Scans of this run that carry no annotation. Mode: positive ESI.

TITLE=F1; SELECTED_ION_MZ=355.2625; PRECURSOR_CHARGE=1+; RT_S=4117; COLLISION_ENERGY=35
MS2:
161.006 56 / 183.102 49 / 185.166 46 / 199.198 90 / 213.206 53 / 227.137 84 /
237.294 53 / 241.204 105 / 247.228 43 / 261.195 60 / 295.239 49 / 309.293 58 /
313.944 111 / 337.298 999
//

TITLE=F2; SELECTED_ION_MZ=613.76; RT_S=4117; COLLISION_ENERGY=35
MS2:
398.347 365 / 466.078 534 / 483.583 469 / 515.212 872 / 551.563 393 / 553.529 450 /
556.169 903 / 560.049 553 / 568.213 999 / 568.950 259 / 578.435 620 / 594.532 938 /
595.463 798 / 596.246 874
//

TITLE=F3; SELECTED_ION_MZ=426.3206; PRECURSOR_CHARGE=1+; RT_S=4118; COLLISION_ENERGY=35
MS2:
355.393 200 / 373.263 999 / 389.965 36 / 391.076 160 / 408.389 58
//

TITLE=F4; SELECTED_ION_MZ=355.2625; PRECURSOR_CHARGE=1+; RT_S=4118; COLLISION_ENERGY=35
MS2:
159.036 114 / 161.149 79 / 173.053 79 / 185.049 125 / 213.106 146 / 227.237 215 /
241.153 147 / 245.185 112 / 247.040 70 / 253.185 82 / 255.161 215 / 313.714 63 /
319.324 310 / 337.303 999
//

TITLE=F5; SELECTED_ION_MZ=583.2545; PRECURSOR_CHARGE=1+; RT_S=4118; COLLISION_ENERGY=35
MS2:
268.705 44 / 269.764 96 / 297.270 999 / 450.136 122 / 510.430 83 / 522.419 30 /
524.392 105 / 539.429 143 / 547.832 35 / 555.555 45 / 564.822 96 / 565.661 302
//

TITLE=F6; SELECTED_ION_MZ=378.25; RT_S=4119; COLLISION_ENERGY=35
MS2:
127.093 152 / 179.145 144 / 183.148 212 / 186.105 145 / 191.000 159 / 211.208 248 /
221.041 171 / 239.283 139 / 289.066 239 / 342.292 245 / 342.985 953 / 359.775 343 /
360.658 999 / 361.426 431
//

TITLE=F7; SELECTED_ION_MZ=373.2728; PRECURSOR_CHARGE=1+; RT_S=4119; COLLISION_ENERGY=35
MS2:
283.086 38 / 339.120 34 / 356.295 999 / 357.122 36
//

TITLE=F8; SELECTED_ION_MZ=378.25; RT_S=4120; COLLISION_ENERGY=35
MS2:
123.986 86 / 126.914 102 / 165.070 127 / 167.097 89 / 185.155 138 / 221.229 96 /
225.259 97 / 226.859 171 / 334.407 112 / 342.326 188 / 343.146 189 / 360.299 999 /
361.246 529 / 368.918 131
//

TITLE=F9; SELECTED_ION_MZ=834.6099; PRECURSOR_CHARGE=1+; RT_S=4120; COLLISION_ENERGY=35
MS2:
585.582 999 / 738.969 87 / 774.290 111
//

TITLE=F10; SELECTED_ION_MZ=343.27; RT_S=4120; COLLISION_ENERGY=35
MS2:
325.252 999
//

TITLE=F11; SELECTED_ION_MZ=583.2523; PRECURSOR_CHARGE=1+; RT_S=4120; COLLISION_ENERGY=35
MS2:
237.284 57 / 265.192 67 / 269.131 95 / 270.205 72 / 284.868 70 / 297.194 999 /
299.264 116 / 466.369 194 / 510.227 90 / 539.534 105 / 547.316 67 / 565.690 84 /
566.636 124 / 569.689 225
//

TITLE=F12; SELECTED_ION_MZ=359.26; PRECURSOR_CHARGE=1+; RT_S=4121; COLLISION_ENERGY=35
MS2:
227.070 41 / 233.110 62 / 276.239 58 / 309.823 46 / 313.195 49 / 317.891 35 /
323.235 153 / 341.301 999
//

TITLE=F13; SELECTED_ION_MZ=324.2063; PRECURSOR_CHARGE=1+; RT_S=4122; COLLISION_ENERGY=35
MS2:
212.067 31 / 268.154 999
//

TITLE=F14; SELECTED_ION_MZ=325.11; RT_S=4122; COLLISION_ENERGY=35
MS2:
212.021 47 / 268.187 999 / 269.241 657 / 288.838 129 / 307.245 191
//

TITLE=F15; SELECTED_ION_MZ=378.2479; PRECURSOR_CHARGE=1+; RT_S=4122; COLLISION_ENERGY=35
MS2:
126.949 269 / 165.139 99 / 169.067 107 / 177.086 112 / 193.209 92 / 251.275 121 /
257.115 99 / 289.035 187 / 329.138 308 / 336.818 109 / 343.058 999 / 347.226 292 /
359.743 408 / 361.403 403
//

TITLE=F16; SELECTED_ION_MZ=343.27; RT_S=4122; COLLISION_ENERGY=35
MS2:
307.328 36 / 325.341 999
//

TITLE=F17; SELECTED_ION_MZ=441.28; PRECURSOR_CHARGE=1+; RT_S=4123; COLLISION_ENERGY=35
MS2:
184.041 264 / 185.172 61 / 367.912 55 / 369.226 48 / 422.397 891 / 423.417 999
//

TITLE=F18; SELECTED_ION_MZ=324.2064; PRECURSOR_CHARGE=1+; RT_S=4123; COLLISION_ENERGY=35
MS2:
268.155 999
//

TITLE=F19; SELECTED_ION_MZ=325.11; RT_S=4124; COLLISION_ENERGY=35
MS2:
126.998 45 / 268.101 788 / 269.270 999 / 271.150 101 / 288.759 318 / 307.126 378
//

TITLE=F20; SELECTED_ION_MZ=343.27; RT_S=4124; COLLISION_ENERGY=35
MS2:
307.245 32 / 325.313 999
//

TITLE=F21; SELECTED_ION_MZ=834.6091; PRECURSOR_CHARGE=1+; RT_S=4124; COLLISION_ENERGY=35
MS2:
438.356 338 / 484.235 581 / 508.493 999 / 631.999 946
//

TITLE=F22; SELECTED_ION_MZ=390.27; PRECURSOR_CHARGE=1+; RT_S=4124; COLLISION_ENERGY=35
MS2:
288.037 36 / 299.165 36 / 323.253 178 / 341.277 999 / 348.412 80 / 353.920 42 /
355.217 484 / 359.164 283 / 362.291 31 / 369.405 60 / 372.267 174 / 373.070 427
//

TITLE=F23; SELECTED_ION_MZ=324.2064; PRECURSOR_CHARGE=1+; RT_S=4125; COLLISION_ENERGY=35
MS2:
268.159 999
//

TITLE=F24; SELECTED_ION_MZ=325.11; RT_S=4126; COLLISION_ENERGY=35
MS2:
144.954 33 / 162.818 54 / 225.126 34 / 237.011 47 / 246.935 30 / 258.986 35 /
268.236 999 / 269.246 977 / 271.019 104 / 288.813 312 / 306.757 105 / 307.372 262
//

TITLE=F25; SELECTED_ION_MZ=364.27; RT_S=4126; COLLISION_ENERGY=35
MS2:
135.175 101 / 141.135 46 / 156.129 54 / 213.212 100 / 236.922 64 / 259.246 46 /
264.879 45 / 280.094 109 / 305.270 275 / 317.243 50 / 328.997 556 / 337.182 46 /
344.845 288 / 346.939 999
//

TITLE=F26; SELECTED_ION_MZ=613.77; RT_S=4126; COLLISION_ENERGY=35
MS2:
323.259 217 / 351.328 363 / 365.175 411 / 379.229 161 / 395.489 370 / 441.955 161 /
482.817 185 / 535.348 435 / 549.593 522 / 567.174 737 / 569.384 580 / 590.873 480 /
595.656 195 / 596.506 999
//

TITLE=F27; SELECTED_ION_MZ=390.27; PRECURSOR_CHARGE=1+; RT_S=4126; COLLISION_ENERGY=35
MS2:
129.101 39 / 252.158 35 / 301.848 42 / 317.247 56 / 341.363 999 / 353.367 52 /
355.129 484 / 359.297 60 / 372.721 154 / 373.329 76
//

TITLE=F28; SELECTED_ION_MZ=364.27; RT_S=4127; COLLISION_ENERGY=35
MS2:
110.924 91 / 130.851 85 / 136.869 95 / 164.917 159 / 173.162 106 / 245.037 99 /
275.285 99 / 277.193 139 / 303.214 81 / 305.202 999 / 320.201 177 / 328.970 189 /
346.124 410 / 347.065 642
//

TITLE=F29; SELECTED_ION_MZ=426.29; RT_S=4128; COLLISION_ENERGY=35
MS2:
355.410 223 / 373.251 999 / 390.482 50 / 391.124 106 / 408.422 57
//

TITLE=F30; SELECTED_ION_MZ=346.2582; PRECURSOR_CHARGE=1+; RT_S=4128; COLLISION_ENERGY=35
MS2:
113.039 125 / 148.945 149 / 179.183 145 / 191.138 138 / 197.068 117 / 221.185 113 /
275.180 351 / 290.101 117 / 293.251 469 / 297.359 250 / 310.891 336 / 315.133 113 /
328.141 999 / 329.131 159
//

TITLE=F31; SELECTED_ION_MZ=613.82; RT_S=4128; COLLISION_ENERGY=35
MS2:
187.035 724 / 370.272 397 / 388.263 473 / 426.295 353 / 525.540 836 / 581.862 411 /
597.205 999
//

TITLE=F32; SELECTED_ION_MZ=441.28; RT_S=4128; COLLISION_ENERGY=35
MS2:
184.023 346 / 184.965 68 / 422.330 866 / 423.403 999
//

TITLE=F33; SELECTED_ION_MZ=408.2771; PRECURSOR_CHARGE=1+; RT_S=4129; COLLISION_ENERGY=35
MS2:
155.001 316 / 210.227 390 / 243.049 583 / 249.289 425 / 256.849 387 / 279.223 365 /
287.125 298 / 297.317 361 / 341.320 923 / 354.982 793 / 359.080 999 / 361.918 394 /
373.097 635 / 391.342 873
//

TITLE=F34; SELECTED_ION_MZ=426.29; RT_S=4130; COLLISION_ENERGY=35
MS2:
355.339 241 / 359.863 34 / 373.316 999 / 376.983 45 / 391.006 162 / 408.257 67
//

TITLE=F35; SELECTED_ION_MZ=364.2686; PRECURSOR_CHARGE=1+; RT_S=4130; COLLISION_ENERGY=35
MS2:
111.100 172 / 139.119 131 / 168.997 225 / 189.085 276 / 203.223 231 / 228.867 177 /
249.316 108 / 283.269 131 / 299.139 108 / 305.212 999 / 328.922 317 / 333.382 296 /
346.170 971 / 347.204 847
//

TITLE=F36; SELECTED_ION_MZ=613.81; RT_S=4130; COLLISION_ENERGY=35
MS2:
265.161 474 / 333.344 617 / 380.303 256 / 400.901 386 / 435.518 834 / 505.021 266 /
507.682 440 / 515.402 313 / 527.508 417 / 552.993 270 / 560.398 589 / 578.843 525 /
595.545 999 / 604.111 336
//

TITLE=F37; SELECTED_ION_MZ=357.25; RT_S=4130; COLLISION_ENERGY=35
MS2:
175.050 49 / 186.874 55 / 189.228 47 / 201.208 37 / 213.228 54 / 215.262 58 /
226.900 31 / 241.222 41 / 271.284 31 / 303.365 38 / 321.228 51 / 339.321 999
//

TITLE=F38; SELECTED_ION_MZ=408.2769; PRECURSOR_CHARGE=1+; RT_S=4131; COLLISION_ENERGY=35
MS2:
167.056 231 / 168.920 76 / 183.143 37 / 186.877 37 / 210.901 46 / 262.167 109 /
311.365 50 / 341.291 171 / 355.295 216 / 359.019 131 / 367.044 122 / 390.342 265 /
391.285 999
//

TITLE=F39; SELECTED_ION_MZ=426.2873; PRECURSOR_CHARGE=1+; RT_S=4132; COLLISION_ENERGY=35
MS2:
159.058 58 / 252.036 76 / 342.242 47 / 355.139 319 / 367.318 45 / 373.235 999 /
380.097 43 / 390.899 226 / 408.153 158 / 409.706 48
//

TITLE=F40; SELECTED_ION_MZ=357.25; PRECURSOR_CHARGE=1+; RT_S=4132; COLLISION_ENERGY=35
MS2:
245.295 47 / 263.302 66 / 316.070 70 / 321.353 45 / 339.258 999
//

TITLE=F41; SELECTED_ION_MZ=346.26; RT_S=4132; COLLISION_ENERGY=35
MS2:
99.040 163 / 147.010 96 / 161.098 120 / 169.907 235 / 191.103 212 / 213.248 209 /
227.147 192 / 241.281 342 / 275.144 597 / 293.212 493 / 297.200 119 / 310.662 437 /
328.276 999 / 329.235 611
//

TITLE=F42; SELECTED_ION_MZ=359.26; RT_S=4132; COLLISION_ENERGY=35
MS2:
151.073 260 / 323.924 204 / 341.134 999 / 341.757 666 / 349.819 242
//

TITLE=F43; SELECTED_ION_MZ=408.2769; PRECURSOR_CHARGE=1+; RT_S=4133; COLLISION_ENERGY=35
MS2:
123.105 511 / 223.026 435 / 227.083 956 / 267.978 555 / 269.305 486 / 277.138 361 /
301.271 870 / 341.268 890 / 354.035 712 / 362.210 714 / 366.959 409 / 371.803 525 /
390.187 999 / 391.162 738
//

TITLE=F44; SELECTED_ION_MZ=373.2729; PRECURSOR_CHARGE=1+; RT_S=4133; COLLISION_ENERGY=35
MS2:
319.275 37 / 337.305 76 / 355.244 999
//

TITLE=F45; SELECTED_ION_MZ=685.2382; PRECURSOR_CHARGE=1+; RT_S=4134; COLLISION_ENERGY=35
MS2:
295.060 213 / 325.204 258 / 365.227 114 / 389.257 280 / 479.285 293 / 507.156 318 /
557.058 310 / 611.011 225 / 625.672 330 / 640.452 130 / 643.622 391 / 648.870 401 /
666.381 213 / 667.141 999
//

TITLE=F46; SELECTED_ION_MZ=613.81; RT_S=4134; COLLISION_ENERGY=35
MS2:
247.070 233 / 413.403 443 / 425.079 342 / 492.311 804 / 493.360 426 / 539.267 166 /
540.531 466 / 549.141 777 / 553.383 97 / 568.151 569 / 570.574 999 / 585.241 166 /
595.524 885 / 596.603 452
//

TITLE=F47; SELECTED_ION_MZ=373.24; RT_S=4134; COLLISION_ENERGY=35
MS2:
281.335 33 / 337.316 134 / 355.348 999
//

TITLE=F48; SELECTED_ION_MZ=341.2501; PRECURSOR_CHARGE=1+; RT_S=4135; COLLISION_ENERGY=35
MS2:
135.113 43 / 146.964 33 / 253.220 34 / 323.325 999
//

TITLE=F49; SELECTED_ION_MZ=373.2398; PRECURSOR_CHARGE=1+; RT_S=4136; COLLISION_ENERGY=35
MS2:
228.025 31 / 337.290 119 / 339.351 40 / 355.290 999
//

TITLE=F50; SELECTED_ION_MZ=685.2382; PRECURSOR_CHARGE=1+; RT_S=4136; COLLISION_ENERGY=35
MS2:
343.192 452 / 430.167 184 / 441.290 192 / 455.201 208 / 605.207 105 / 639.479 130 /
649.137 85 / 650.593 302 / 653.808 226 / 667.186 999
//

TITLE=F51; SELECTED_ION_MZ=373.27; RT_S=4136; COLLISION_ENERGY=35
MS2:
225.087 42 / 292.166 47 / 310.240 52 / 315.306 31 / 319.361 70 / 337.278 137 /
355.249 999
//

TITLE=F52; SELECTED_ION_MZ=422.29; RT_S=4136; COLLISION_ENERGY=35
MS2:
140.991 261 / 170.896 219 / 185.107 206 / 187.177 307 / 229.071 312 / 263.218 236 /
285.034 253 / 297.258 493 / 337.168 999 / 355.077 317 / 369.250 592 / 373.199 346 /
386.796 658 / 404.240 416
//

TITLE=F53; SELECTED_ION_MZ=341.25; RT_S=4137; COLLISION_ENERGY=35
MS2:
247.276 61 / 305.335 44 / 323.357 999
//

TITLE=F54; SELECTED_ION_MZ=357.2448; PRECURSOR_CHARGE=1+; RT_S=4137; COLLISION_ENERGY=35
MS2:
245.203 43 / 255.210 32 / 263.175 51 / 321.190 73 / 339.271 999
//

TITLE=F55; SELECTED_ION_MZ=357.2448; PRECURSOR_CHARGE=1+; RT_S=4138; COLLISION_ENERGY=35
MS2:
217.239 49 / 265.105 34 / 292.096 34 / 310.194 80 / 317.256 56 / 323.343 85 /
340.378 108 / 341.296 999
//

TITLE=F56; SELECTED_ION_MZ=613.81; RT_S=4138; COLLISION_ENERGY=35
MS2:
203.513 999 / 400.326 278 / 594.981 130
//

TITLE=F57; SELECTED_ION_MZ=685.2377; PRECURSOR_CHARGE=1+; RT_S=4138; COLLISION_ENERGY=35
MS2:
325.214 147 / 443.117 175 / 454.955 199 / 479.546 393 / 487.232 310 / 527.238 142 /
578.251 965 / 629.294 999 / 649.773 405 / 667.110 683 / 676.418 869
//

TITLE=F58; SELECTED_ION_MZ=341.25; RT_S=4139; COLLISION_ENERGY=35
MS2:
247.198 62 / 267.191 31 / 305.078 33 / 323.232 999
//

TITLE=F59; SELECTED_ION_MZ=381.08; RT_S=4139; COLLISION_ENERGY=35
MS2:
250.283 124 / 252.970 72 / 276.766 119 / 310.194 93 / 311.077 91 / 320.360 79 /
321.842 69 / 335.375 106 / 336.180 67 / 337.092 112 / 340.133 65 / 350.391 58 /
363.262 999 / 371.667 153
//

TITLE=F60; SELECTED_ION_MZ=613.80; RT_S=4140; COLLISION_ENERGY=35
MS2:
295.207 91 / 483.536 198 / 485.766 198 / 517.195 172 / 518.149 104 / 535.111 100 /
539.314 291 / 567.998 161 / 569.665 83 / 577.292 291 / 590.451 275 / 596.150 300 /
605.589 999
//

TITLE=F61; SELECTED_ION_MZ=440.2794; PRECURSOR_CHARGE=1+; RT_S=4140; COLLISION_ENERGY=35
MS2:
184.018 180 / 404.766 45 / 421.905 228 / 422.509 999
//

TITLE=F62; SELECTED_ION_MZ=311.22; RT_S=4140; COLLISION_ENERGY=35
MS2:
221.215 34 / 250.880 42 / 253.133 72 / 269.971 31 / 275.163 101 / 283.122 47 /
293.251 999
//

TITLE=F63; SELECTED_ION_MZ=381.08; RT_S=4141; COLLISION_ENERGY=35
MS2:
197.071 79 / 252.938 112 / 267.065 76 / 271.191 69 / 275.342 70 / 283.348 76 /
293.061 134 / 295.285 172 / 307.068 248 / 319.258 101 / 335.159 93 / 340.285 107 /
362.144 163 / 363.306 999
//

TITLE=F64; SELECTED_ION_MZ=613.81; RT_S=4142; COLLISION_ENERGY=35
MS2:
294.963 92 / 309.302 364 / 355.047 160 / 383.367 321 / 389.180 212 / 442.220 775 /
452.476 298 / 485.204 163 / 497.438 199 / 540.800 342 / 553.350 295 / 566.995 111 /
595.297 999 / 596.232 859
//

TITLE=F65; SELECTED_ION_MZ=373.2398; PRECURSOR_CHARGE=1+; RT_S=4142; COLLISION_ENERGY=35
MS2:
211.021 33 / 251.051 51 / 279.291 99 / 281.220 44 / 313.294 44 / 319.330 40 /
337.327 78 / 355.316 999
//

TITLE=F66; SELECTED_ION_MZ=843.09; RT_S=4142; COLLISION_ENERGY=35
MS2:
313.339 59 / 554.302 87 / 742.003 195 / 767.596 258 / 800.402 107 / 809.700 999 /
824.985 633
//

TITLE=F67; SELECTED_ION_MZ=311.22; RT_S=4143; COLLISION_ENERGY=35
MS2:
211.056 35 / 251.243 47 / 275.088 96 / 283.266 33 / 293.311 999
//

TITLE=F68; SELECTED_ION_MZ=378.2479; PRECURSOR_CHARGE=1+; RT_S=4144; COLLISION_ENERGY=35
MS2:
120.872 129 / 131.113 87 / 159.136 80 / 183.150 91 / 205.090 99 / 207.206 90 /
271.013 96 / 289.022 162 / 291.232 109 / 317.851 134 / 333.784 95 / 343.212 288 /
360.176 999 / 360.955 412
//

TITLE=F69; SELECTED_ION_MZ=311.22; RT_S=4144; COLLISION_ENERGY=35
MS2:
155.061 41 / 178.957 36 / 185.108 33 / 237.198 36 / 253.116 60 / 265.119 55 /
275.115 200 / 293.156 999
//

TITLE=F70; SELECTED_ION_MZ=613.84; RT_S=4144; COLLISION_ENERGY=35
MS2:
248.201 162 / 339.074 207 / 349.424 862 / 355.353 306 / 365.039 162 / 395.305 161 /
427.314 834 / 478.314 188 / 541.020 349 / 569.452 394 / 596.263 999
//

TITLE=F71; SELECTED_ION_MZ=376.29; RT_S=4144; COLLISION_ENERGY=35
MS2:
150.992 267 / 177.115 196 / 198.947 192 / 203.215 191 / 243.262 580 / 273.131 245 /
313.272 444 / 322.235 273 / 326.949 999 / 331.948 224 / 341.302 926 / 344.844 164 /
359.135 887 / 367.191 501
//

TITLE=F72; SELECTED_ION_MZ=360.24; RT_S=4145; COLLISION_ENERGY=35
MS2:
193.033 117 / 197.179 102 / 210.980 81 / 257.839 77 / 275.328 251 / 289.219 114 /
293.299 111 / 298.986 76 / 311.022 292 / 319.160 82 / 324.911 500 / 341.374 406 /
342.384 999 / 343.165 251
//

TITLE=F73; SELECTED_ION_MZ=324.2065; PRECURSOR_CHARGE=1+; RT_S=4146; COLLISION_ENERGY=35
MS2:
268.256 999
//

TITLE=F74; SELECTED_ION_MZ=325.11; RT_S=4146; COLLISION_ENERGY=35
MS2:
145.036 34 / 210.937 33 / 268.121 838 / 269.267 999 / 279.280 31 / 288.883 339 /
307.084 434 / 316.119 32
//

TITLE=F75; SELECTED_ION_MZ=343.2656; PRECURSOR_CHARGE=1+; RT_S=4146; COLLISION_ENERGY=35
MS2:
325.300 999
//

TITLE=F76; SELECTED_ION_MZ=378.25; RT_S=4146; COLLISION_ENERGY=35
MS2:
139.140 221 / 145.013 218 / 155.183 257 / 178.951 144 / 197.118 315 / 262.270 146 /
265.237 192 / 289.178 252 / 329.215 155 / 342.095 560 / 343.120 523 / 360.062 914 /
361.026 999 / 368.994 187
//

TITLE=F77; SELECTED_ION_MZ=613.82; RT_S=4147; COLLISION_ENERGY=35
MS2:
267.299 195 / 282.189 262 / 413.492 179 / 449.060 261 / 473.312 266 / 475.210 193 /
534.163 169 / 537.723 171 / 539.555 194 / 551.252 234 / 558.824 295 / 595.378 935 /
596.328 999 / 604.011 187
//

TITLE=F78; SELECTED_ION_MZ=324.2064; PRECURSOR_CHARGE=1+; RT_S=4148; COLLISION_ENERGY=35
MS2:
211.996 42 / 268.134 999
//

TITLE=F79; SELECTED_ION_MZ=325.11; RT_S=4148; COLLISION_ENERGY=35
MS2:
212.081 45 / 268.158 999 / 269.246 716 / 270.852 51 / 279.313 46 / 289.124 93 /
307.196 202
//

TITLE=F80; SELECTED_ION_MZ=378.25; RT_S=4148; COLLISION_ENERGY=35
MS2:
121.032 198 / 142.885 340 / 145.010 194 / 155.133 459 / 165.006 221 / 204.903 279 /
271.223 410 / 306.189 205 / 322.346 320 / 328.155 141 / 343.241 458 / 350.687 157 /
360.376 678 / 361.059 999
//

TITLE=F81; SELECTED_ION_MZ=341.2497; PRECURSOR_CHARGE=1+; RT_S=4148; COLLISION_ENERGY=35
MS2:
325.287 999
//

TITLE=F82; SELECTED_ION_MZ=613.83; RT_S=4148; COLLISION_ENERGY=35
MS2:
244.089 797 / 282.082 428 / 313.310 248 / 395.433 405 / 421.409 279 / 423.309 333 /
433.066 249 / 443.485 624 / 556.251 475 / 567.848 232 / 578.395 999 / 585.562 310 /
595.410 984 / 596.330 387
//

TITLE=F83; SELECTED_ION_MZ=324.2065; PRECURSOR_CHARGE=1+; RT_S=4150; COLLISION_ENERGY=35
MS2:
268.158 999
//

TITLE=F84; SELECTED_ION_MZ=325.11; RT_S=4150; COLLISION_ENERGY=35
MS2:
212.131 33 / 213.203 35 / 268.136 999 / 269.168 887 / 270.942 71 / 289.151 154 /
307.238 270
//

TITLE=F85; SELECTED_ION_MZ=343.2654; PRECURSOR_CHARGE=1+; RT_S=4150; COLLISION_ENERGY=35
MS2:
307.254 53 / 325.319 999
//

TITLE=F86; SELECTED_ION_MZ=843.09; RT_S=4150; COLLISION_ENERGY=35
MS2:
228.200 204 / 377.978 276 / 493.995 112 / 505.450 99 / 632.221 713 / 784.855 999 /
799.261 846
//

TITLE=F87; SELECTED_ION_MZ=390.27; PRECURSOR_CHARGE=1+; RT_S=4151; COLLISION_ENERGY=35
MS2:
180.799 43 / 182.830 70 / 245.849 50 / 287.089 49 / 312.910 63 / 330.827 56 /
341.329 999 / 347.400 71 / 354.915 256 / 355.714 116 / 358.997 300 / 372.286 249 /
373.119 309
//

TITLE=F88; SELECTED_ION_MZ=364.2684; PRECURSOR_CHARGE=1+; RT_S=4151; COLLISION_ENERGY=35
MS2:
149.099 559 / 163.020 224 / 203.168 368 / 210.814 230 / 305.266 918 / 328.326 430 /
329.005 713 / 333.284 134 / 346.417 415 / 347.098 999
//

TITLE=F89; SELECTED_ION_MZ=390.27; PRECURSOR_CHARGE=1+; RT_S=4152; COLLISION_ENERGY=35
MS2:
306.165 52 / 337.337 55 / 341.270 999 / 345.398 32 / 355.199 431 / 359.353 95 /
372.124 107 / 372.946 212
//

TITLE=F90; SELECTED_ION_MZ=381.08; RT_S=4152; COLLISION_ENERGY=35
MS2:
136.845 101 / 149.033 87 / 227.061 145 / 237.223 177 / 243.145 117 / 249.171 127 /
264.767 133 / 279.208 123 / 321.191 268 / 335.198 252 / 349.036 117 / 350.075 170 /
357.408 324 / 362.798 999
//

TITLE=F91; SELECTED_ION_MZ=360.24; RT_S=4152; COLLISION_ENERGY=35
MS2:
178.907 103 / 192.992 131 / 197.072 173 / 205.184 111 / 223.084 125 / 252.159 107 /
289.116 159 / 293.230 109 / 296.975 148 / 311.138 380 / 325.211 140 / 329.184 502 /
342.077 999 / 343.035 670
//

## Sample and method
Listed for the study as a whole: food metagenome, blank sample
Acquired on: LTQ-FT (Thermo Fisher Scientific)
This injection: organism: food metagenome; food: Liquid milk
Title: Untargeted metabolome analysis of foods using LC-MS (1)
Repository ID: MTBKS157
